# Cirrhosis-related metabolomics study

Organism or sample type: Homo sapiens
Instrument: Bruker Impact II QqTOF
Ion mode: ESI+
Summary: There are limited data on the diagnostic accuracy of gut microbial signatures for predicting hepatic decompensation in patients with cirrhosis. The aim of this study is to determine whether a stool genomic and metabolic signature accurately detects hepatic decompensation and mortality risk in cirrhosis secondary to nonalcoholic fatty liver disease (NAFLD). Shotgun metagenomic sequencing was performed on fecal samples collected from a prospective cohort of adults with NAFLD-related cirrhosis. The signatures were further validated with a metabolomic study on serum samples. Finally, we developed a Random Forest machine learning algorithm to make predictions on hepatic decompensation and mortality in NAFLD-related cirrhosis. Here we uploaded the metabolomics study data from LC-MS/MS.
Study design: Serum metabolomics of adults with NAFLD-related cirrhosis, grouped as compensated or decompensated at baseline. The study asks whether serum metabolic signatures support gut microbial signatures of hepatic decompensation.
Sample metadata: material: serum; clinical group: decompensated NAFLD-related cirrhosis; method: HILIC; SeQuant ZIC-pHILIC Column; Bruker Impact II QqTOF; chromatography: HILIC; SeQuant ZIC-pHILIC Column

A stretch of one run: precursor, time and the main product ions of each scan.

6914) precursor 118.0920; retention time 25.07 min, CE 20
118.0900	100

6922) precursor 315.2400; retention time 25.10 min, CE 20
315.2382	100

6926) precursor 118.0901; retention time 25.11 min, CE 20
118.0910	100

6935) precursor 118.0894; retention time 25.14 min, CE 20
118.0916	100

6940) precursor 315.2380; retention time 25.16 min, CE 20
315.2387	100

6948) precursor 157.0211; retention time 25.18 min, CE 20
98.9789	100

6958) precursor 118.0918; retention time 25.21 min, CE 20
118.0902	100

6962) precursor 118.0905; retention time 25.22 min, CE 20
118.0907	100

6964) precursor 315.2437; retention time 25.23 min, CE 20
315.2374	100

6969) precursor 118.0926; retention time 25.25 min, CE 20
118.0910	100

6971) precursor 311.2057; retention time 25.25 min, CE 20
311.2081	100

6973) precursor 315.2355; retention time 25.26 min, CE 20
315.2361	100

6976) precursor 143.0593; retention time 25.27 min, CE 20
83.0253	100

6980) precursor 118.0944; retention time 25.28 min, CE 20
118.0905	100

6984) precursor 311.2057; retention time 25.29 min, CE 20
311.2098	100
223.1175	86

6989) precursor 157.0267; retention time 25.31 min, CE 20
98.9790	100

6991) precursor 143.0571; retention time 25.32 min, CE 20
83.0248	100

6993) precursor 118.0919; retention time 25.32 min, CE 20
118.0907	100

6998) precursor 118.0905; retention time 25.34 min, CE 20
118.0902	100

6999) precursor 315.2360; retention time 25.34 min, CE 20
315.2381	100

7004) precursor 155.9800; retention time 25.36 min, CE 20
98.9787	100

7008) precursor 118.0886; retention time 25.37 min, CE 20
118.0893	100

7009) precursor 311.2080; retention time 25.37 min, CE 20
311.2068	100

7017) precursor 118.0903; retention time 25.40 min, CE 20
118.0911	100

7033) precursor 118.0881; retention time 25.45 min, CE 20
118.0906	100

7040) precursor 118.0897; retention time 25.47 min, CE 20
118.0905	100

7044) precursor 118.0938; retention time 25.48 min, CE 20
118.0911	100

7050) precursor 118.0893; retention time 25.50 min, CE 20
118.0907	100

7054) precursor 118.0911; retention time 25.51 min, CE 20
118.0901	100

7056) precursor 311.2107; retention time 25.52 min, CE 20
311.2076	100
223.1171	55

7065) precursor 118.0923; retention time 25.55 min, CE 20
118.0909	100

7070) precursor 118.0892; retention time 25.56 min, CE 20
118.0909	100

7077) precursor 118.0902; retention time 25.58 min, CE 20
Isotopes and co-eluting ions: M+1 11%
118.0911	100

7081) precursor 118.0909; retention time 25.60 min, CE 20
118.0911	100

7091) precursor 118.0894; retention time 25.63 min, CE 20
118.0903	100

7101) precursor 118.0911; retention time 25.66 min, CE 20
118.0904	100

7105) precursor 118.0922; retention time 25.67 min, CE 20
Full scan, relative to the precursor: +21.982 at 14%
118.0915	100

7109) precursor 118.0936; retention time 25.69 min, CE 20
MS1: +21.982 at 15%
118.0903	100

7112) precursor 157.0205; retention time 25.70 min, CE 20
98.9791	100

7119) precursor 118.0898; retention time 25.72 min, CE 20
118.0910	100

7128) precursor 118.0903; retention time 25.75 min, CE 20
118.0913	100

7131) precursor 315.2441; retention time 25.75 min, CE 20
315.2400	100

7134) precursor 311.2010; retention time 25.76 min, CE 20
223.1178	100

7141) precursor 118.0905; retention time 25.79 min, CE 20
118.0900	100

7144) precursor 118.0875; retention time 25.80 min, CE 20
118.0908	100

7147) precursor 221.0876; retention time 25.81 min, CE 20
98.9796	100

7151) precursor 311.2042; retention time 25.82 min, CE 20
311.2060	100

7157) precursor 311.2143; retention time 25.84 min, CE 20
311.2080	100

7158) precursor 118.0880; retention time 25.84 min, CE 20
118.0903	100

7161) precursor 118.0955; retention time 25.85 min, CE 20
118.0912	100

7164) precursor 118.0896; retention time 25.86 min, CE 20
118.0911	100

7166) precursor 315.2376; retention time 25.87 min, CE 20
315.2382	100

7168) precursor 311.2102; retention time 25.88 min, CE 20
311.2069	100

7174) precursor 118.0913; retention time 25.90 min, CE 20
118.0906	100

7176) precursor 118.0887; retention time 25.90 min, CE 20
118.0906	100

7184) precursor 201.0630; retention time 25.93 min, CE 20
119.0243	100
101.0122	85

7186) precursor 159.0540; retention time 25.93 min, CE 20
98.9800	100

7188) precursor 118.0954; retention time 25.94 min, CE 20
118.0907	100

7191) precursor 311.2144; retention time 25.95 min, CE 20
223.1172	100

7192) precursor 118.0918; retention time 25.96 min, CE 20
118.0915	100

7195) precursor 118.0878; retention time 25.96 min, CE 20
118.0899	100

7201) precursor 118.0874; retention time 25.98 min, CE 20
118.0899	100

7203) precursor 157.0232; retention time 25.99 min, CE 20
116.9905	72
98.9799	100

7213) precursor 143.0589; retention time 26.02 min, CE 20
83.0249	100

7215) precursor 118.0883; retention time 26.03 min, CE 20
118.0910	100

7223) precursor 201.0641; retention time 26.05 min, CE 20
137.0345	85
119.0236	95
101.0129	100

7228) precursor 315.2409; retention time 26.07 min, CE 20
315.2381	100

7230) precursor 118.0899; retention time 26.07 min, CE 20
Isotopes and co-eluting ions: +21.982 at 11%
118.0907	100

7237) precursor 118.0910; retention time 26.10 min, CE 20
118.0896	100

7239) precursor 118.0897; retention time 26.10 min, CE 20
118.0904	100

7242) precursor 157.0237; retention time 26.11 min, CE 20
98.9797	100

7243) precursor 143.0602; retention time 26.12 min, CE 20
83.0252	100

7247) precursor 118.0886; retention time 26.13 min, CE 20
118.0904	100

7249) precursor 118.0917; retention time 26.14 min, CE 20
118.0912	100
